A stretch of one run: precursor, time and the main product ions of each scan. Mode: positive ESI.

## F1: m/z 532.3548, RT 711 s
375.2081 1
431.2616 22
487.2818 100

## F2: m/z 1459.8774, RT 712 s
310.0818 7
510.2097 11
547.2235 17
685.2719 9
834.5620 20
851.3698 23
887.5039 34
916.3667 22
929.3857 26
974.3148 9
975.4470 17
1011.3378 22
1039.6292 16
1173.9355 15
1179.8945 37
1202.6649 10
1223.5250 13
1341.2294 20
1373.2678 9
1397.5210 7
1402.6415 11
1411.4514 27
1415.8446 23
1421.3774 24
1431.5999 34
1439.8340 23
1441.4703 100
1452.9825 19

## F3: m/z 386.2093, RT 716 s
80.0531 7
85.0453 6
142.0963 5
188.1648 3
214.0479 8
230.2086 5
235.1929 4
286.3296 23
294.1677 6
313.0587 57
331.1668 4
338.1184 11
345.9467 7
350.3626 5
354.6539 6
358.2918 9
368.2553 57
369.2009 100

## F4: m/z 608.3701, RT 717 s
178.0251 5
259.2722 4
390.2701 4
393.1837 7
436.2479 8
448.3595 7
504.2771 7
504.9786 6
525.0318 5
528.4599 11
548.2748 100
549.3132 51
550.2701 27
551.1682 17
552.4250 32
553.2277 21
560.9971 11
564.3315 6
566.1478 5
568.3032 5
570.3199 7
572.2350 22
573.1189 14
589.4345 4
590.4478 23
591.2643 59
592.2697 8
593.2968 17

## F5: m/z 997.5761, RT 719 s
90.0260 4
149.8174 4
164.9183 3
238.8499 4
375.1516 9
382.3629 4
463.7498 5
509.2775 55
510.2817 100
511.2835 57
531.2592 12

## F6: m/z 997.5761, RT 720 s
509.2691 53
510.2669 100
511.2879 66
531.4260 2
940.4639 1
997.5619 3

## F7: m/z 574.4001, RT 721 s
104.8595 5
107.9615 6
133.0861 11
141.9624 5
147.1576 6
147.1814 5
148.0677 6
159.8963 5
175.8660 6
211.1066 5
254.1657 6
336.8079 6
375.1698 100
402.8330 5
414.6588 5
417.8790 5
431.2322 72
487.2925 16
489.7693 6
565.7275 6

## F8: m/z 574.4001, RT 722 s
369.2567 5
389.4355 5
410.1245 4
414.3802 5
431.3107 22
452.4507 3
471.3844 4
476.5116 5
484.2183 4
487.3008 100
488.1915 15
489.3767 4
505.2045 4
508.2856 4
514.3498 9
516.4477 10
521.1636 7
529.4832 10
533.9456 4
538.4503 6
539.4424 19
544.9735 5
549.7782 4
556.3973 58
557.4183 55
558.4664 8
559.2370 4
565.8850 17

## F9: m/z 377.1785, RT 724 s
263.0462 7
264.0498 24
265.0521 31
319.1081 2
320.1123 34
321.1151 100
377.1777 76

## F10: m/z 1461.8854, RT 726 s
531.8949 8
953.0334 27
975.3241 43
1005.3850 19
1011.6283 24
1036.6505 11
1041.5156 55
1055.8905 36
1113.4988 15
1197.7883 34
1200.7820 26
1324.8636 48
1363.8962 20
1381.7767 18
1397.0905 51
1399.0206 21
1401.6525 49
1402.3188 45
1419.7593 100
1421.7017 19
1427.1765 77
1442.9237 91
1444.3818 26
1444.9874 58
1457.4965 24

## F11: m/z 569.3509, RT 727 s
109.0291 3
121.0647 4
154.1319 4
182.8890 5
184.8444 4
214.1489 4
343.2382 4
375.1512 6
405.3148 26
455.2232 6
457.1648 11
460.2529 4
475.1686 13
510.2808 17
511.2852 100
513.2252 10
531.2307 9
544.1135 4
554.1572 20
555.1699 6

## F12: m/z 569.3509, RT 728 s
313.2286 11
319.0801 17
325.1372 11
331.2550 8
332.1922 5
362.9396 6
437.2247 5
447.8437 8
457.1436 7
481.4284 14
482.2150 9
487.2691 6
497.3435 8
509.2869 15
511.4796 89
513.3713 57
514.4384 11
525.3404 6
527.3334 7
528.3698 5
547.6658 5
551.3591 27
552.2246 6
552.9644 7
555.1898 9
560.4384 39
561.0632 5
569.3574 100

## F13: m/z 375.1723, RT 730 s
263.0466 46
319.1091 100
375.1717 55

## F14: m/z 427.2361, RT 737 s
125.0786 48
184.9836 27
233.0059 35
267.3077 18
307.1129 100
315.3470 98
320.0672 60
357.0815 32
367.2859 35
409.2139 95

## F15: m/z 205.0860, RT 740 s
135.0827 16
145.0792 6
146.9768 10
149.1089 100
160.9073 6
163.0793 10
164.0929 7
187.1463 80
188.1512 7
202.0605 21
203.1370 46

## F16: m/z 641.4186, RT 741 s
210.0041 13
314.9548 19
371.1841 26
373.2664 12
390.1005 10
440.1682 13
483.3497 14
494.6880 23
510.5695 26
541.2203 19
543.3140 37
545.4793 18
550.4211 9
551.1290 10
556.2534 84
567.3773 26
579.2755 28
581.2786 67
584.3388 19
585.3444 84
586.4545 18
591.9198 18
597.2989 25
605.4219 13
606.2896 27
623.2969 100
624.3708 67
631.8442 25

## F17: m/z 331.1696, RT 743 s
125.1578 5
128.8989 3
131.0987 12
157.1138 4
169.0937 10
174.9462 13
177.1473 5
185.0281 5
187.1680 4
191.2471 8
203.1406 21
210.1098 8
218.8503 8
225.1880 8
235.2553 7
243.1571 5
252.9719 78
255.1723 44
261.1332 14
268.7528 10
271.2627 9
275.2095 100
285.3137 10
295.2518 74
302.1495 5
303.1898 12
313.2361 90
329.1569 3

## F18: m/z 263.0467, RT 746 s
105.0075 5
133.1393 3
139.1787 3
143.1481 1
147.0856 2
149.1724 9
151.1754 5
153.1312 1
155.1118 1
161.1314 3
163.1355 1
165.0443 2
169.1427 2
175.1922 2
177.1899 2
183.1998 3
189.1090 5
195.1542 2
203.1106 5
207.1656 2
217.1494 11
219.0744 1
222.2029 1
227.2190 7
235.0736 2
245.1870 100
246.2625 5

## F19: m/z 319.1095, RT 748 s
151.1099 2
189.0797 1
209.0113 3
219.0822 2
259.0948 1
262.9654 100
263.9720 2
273.1206 3
276.1837 1
301.1114 15
302.1584 1

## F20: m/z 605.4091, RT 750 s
247.0536 3
265.2393 16
266.0522 2
267.3093 5
278.9276 2
321.2142 2
341.2727 2
359.2997 2
443.1709 2
500.3990 2
507.3865 3
509.3575 4
518.3491 2
520.1948 4
531.4146 6
542.0576 2
545.1892 15
546.3423 13
547.3204 100
548.3606 3
549.2857 3
560.4547 3
569.3021 4
570.3285 3
583.1514 4
587.1969 17
587.9436 9
597.0563 2

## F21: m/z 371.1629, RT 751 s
110.9715 3
128.9709 21
146.9614 22
177.0107 2
195.0456 3
227.0645 2
241.0543 28
255.1309 1
259.0786 100
268.2575 7
268.9919 1
282.9379 2
295.1363 1
310.0974 1
311.0506 6
312.1228 1
313.2739 1
315.1303 2
328.1870 1
328.9881 19
335.2981 2
339.2341 2
353.1390 20
354.3526 6
355.0654 45

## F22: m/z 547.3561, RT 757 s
93.0960 9
121.0643 14
133.0859 100
134.0892 22
161.1457 10
165.0896 27
166.0948 14
177.1118 23
207.9962 13
212.1377 9
221.1347 10
231.8835 9
247.2045 16
291.2318 35
292.2353 34
325.0831 10
339.9161 9
350.4225 9
369.4188 9
371.1642 32
385.1794 12
404.2346 19
467.2288 11
487.2233 14
521.1161 22

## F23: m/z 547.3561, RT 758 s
305.2983 1
352.9956 2
371.2069 5
373.1524 1
387.1286 2
405.2928 1
435.3150 1
441.0200 1
449.2372 2
452.2085 2
459.3405 1
463.1824 1
475.3434 4
485.2174 1
487.1680 34
488.1640 2
489.2531 5
503.0733 3
504.1928 4
505.2030 2
506.1180 2
511.2620 1
515.3270 7
516.6812 1
529.1831 13
530.3950 100
538.5760 63
539.4360 5

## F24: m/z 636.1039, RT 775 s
220.9787 1
282.9844 2
300.2742 1
335.2386 2
380.2793 1
446.3390 1
456.2256 3
474.1677 2
491.2384 2
516.2545 2
516.9387 1
528.9106 1
537.0569 2
551.0753 6
564.3207 2
569.4986 2
573.3160 3
576.1528 2
580.3011 1
589.3480 1
590.4374 2
591.8394 6
593.5112 1
600.5148 2
618.4263 100
619.4938 24

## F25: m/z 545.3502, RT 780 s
121.1527 5
151.0411 11
184.2108 9
233.1618 8
243.2407 16
281.0426 20
300.3137 11
338.1109 11
370.4402 32
385.1816 7
415.3573 5
423.2401 11
429.3473 30
432.2746 10
447.4088 19
471.3317 10
485.1651 61
486.2861 13
487.3995 13
494.2701 39
498.9625 10
508.0244 7
508.8012 37
510.4300 21
513.3574 14
517.4340 16
527.4003 100
528.1591 60

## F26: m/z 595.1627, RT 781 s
213.2477 2
215.2194 3
223.0245 3
243.1859 4
271.2212 13
279.0949 19
283.0986 4
335.1682 44
336.2680 2
389.0421 10
407.0894 7
415.2157 42
449.2487 3
457.4340 13
483.1320 16
509.1736 8
510.0986 4
535.1588 2
539.0988 100
539.9952 6
550.9997 2
552.9435 4
565.1948 30
566.2310 9
576.3565 3
577.4125 14
578.3488 5
586.3243 2

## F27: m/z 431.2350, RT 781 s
98.9842 100
105.0336 2
208.9529 31
210.9500 16
318.9232 2
319.1086 5
320.9186 5
375.1714 14
413.0761 2

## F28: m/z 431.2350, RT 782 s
208.8962 7
210.9707 5
311.3045 2
318.9258 49
320.0209 2
320.9264 87
321.9357 1
343.0272 1
375.1550 100
375.7654 5
413.2241 3

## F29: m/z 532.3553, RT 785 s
431.2008 20
487.2353 100
487.9691 4
515.3608 23

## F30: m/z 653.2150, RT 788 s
263.0514 10
275.1209 12
309.3575 10
350.1801 10
407.3118 13
434.4499 10
435.2094 15
527.1948 11
531.4128 15
533.3878 27
535.2269 13
553.5044 9
562.6158 16
568.3019 38
571.2134 16
589.6198 11
590.3712 13
592.6682 30
593.4473 48
594.2233 11
597.2759 100
606.7452 10
608.6745 23
617.4937 14
618.3661 14
634.6932 12
635.5110 52
636.4654 30

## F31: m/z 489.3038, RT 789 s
375.0931 1
376.1959 5
377.1807 10
431.3064 2
432.2820 29
433.2430 100
433.8568 5
471.3277 2
472.3774 4

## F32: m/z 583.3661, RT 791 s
340.8790 5
389.2932 5
393.2297 7
410.0753 5
431.3603 5
438.3481 6
443.3967 16
444.0068 6
449.4779 11
453.2443 5
473.2284 8
497.7444 11
499.1971 12
501.0923 11
508.5428 6
509.5938 5
523.2763 27
525.3313 56
527.3585 7
538.9541 7
540.2318 12
541.6721 12
543.7021 5
547.5515 6
561.0694 9
565.2570 100
566.2811 38
574.3879 7

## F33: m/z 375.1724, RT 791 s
263.0464 46
319.1089 100
375.1715 57

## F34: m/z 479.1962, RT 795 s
163.0536 1
193.0408 2
339.1661 5
367.0157 4
369.1322 2
391.3404 1
423.0780 100
424.0283 3
447.1359 17
449.2306 1
460.4091 1
461.2149 2

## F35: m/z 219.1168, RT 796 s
91.0597 100
130.1342 3
141.0259 88
149.1560 7
159.1300 6
163.1097 4
175.0690 3
178.1587 9
191.1652 11
201.1333 17

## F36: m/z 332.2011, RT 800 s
91.0546 4
119.0854 41
143.9827 3
153.9641 3
165.0820 4
168.2098 3
190.2291 3
204.1064 4
212.2374 13
216.9272 4
219.0759 4
227.0913 4
248.2004 20
288.7144 3
290.2472 100
313.9703 4
317.3064 4

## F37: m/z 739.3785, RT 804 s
295.2977 27
362.1890 35
457.4539 25
593.5291 15
625.1531 6
641.6716 31
660.7069 23
678.5452 29
680.2056 28
682.6531 17
721.2797 22
723.7993 57
733.2854 24
739.3721 100

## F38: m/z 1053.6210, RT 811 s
551.2986 19
997.3654 100
1005.6733 12
1022.5189 12
1037.4546 13
1039.5437 57

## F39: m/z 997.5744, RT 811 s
98.1057 2
262.2604 3
375.1569 8
390.8084 2
415.1897 4
508.1936 2
509.2782 63
510.2820 100
511.1090 3
511.2845 66
603.3120 2
623.2964 2
644.1647 3
661.0753 2
680.6870 3
703.2517 3
739.1434 3
859.6695 2

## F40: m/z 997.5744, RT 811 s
509.3193 73
510.3399 100
511.3371 54
857.5347 2
885.4711 6
935.1337 4
940.4413 12
941.5089 16
942.7053 13
979.6484 7

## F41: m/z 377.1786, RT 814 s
263.0468 14
264.0500 48
265.0523 68
319.1088 3
320.1125 36
321.1154 100
375.1597 2
377.1780 37

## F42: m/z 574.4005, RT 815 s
211.1601 2
219.1635 2
236.1476 1
255.1360 2
264.9561 2
290.0070 2
313.8087 2
389.4359 1
401.4099 2
408.9947 1
430.3202 1
431.2774 17
487.3156 100
488.3878 4
489.3699 2
513.5370 2
516.2506 2
518.1520 4
530.4080 4
539.3692 3
542.2691 1
546.4319 2
547.1163 4
555.5583 3
556.4625 10
557.1672 11
558.0040 2
565.3178 3

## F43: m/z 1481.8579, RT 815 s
877.6138 4
939.6545 10
940.6338 11
995.6666 100
996.9867 35
1033.9161 11
1082.4908 2
1119.4053 6
1171.4705 9
1336.6582 12
1426.0371 54
1426.9938 11
1449.4890 11
1452.7494 6

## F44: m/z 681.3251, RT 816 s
194.9923 100
541.2970 9
573.2742 22
623.5095 12
635.3386 23
663.7081 44
664.5168 26
665.4100 34

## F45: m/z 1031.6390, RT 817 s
331.2870 4
503.1945 10
529.2295 8
531.4576 7
544.1733 4
545.4965 8
547.1475 6
717.7227 5
719.2648 9
814.8104 3
840.4103 5
843.8304 5
918.5017 7
919.4993 11
932.5521 5
943.7419 4
957.6135 10
972.7091 9
974.3593 52
975.5571 100
976.4652 42
992.2515 6
1000.3271 4
1012.7123 4
1013.5420 42
1014.6940 10
1015.8893 6
1031.6372 67

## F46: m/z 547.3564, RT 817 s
114.0936 14
158.8412 14
165.9940 18
208.8733 17
229.2532 16
258.2719 15
278.0045 17
282.0493 16
367.8331 17
375.1669 100
396.7586 15
415.1892 21
431.2324 26
432.2332 26
506.9242 14
529.1878 35

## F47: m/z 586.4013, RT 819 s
173.1643 2
281.0835 1
283.1689 2
357.9694 1
371.4235 1
383.2410 2
407.1693 1
415.0749 3
431.3581 8
440.6948 1
487.3132 35
488.2705 2
525.3955 31
526.2555 100
527.2590 17
528.1695 8
529.2285 5
530.2375 5
531.1877 4
538.4156 2
540.9832 2
543.4648 2
544.9828 14
550.3264 6
555.8898 2
568.4307 17
569.4258 47
570.5342 3

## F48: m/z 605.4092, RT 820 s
137.1062 1
249.0601 1
263.2883 1
265.3035 16
267.3027 6
272.2943 2
289.2027 2
316.9277 1
321.4002 2
341.2763 1
389.3256 1
405.3402 2
482.8849 3
499.2696 1
509.3892 4
510.3547 2
529.3224 5
531.5928 3
533.3083 2
545.3416 4
546.4244 18
547.3830 100
549.2437 2
562.2946 2
564.5685 1
587.0718 3
588.2011 3
591.2578 5

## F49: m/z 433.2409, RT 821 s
208.9774 2
210.9633 3
318.9987 3
320.8869 25
322.9357 19
375.2120 2
376.2092 27
377.1738 100
378.2404 1

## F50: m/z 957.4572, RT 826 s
471.2841 33
509.2812 100
511.2299 58
573.2653 6
585.2805 6
587.3373 15
617.1233 7
646.3763 11
811.4263 6
830.3546 10
835.5935 10
853.7112 14
869.4738 9
870.0933 8
872.2219 31
873.0826 11
884.3727 6
892.7892 12
897.3099 25
898.6200 8
914.4055 18
921.2858 11
927.9659 9
938.5638 13
939.6499 34
940.6913 20
946.3544 10
948.0850 11

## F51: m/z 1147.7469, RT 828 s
661.3954 14
675.5354 42
769.3931 32
942.0687 51
1033.7373 49
1047.5769 27
1060.5614 20
1062.6154 65
1084.7336 82
1087.2482 28
1099.4563 85
1103.7374 39
1104.8842 37
1111.9884 63
1116.4448 58
1119.3572 100
1129.5210 68
1136.7651 31
1138.8459 22
1142.9905 54

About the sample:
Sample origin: Homo sapiens
Mass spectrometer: LTQ Orbitrap Velos
Run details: strain: Calu-3; extract: MPLEx chloroform/methanol, organic phase (lipids); material: cultured lung cells, lipid extract; method: lipidomics LC-MS/MS, positive mode, C18 column, LTQ Orbitrap Velos; treatment: pandemic H1N1 influenza virus (Cal04); time: 0 h
Dataset: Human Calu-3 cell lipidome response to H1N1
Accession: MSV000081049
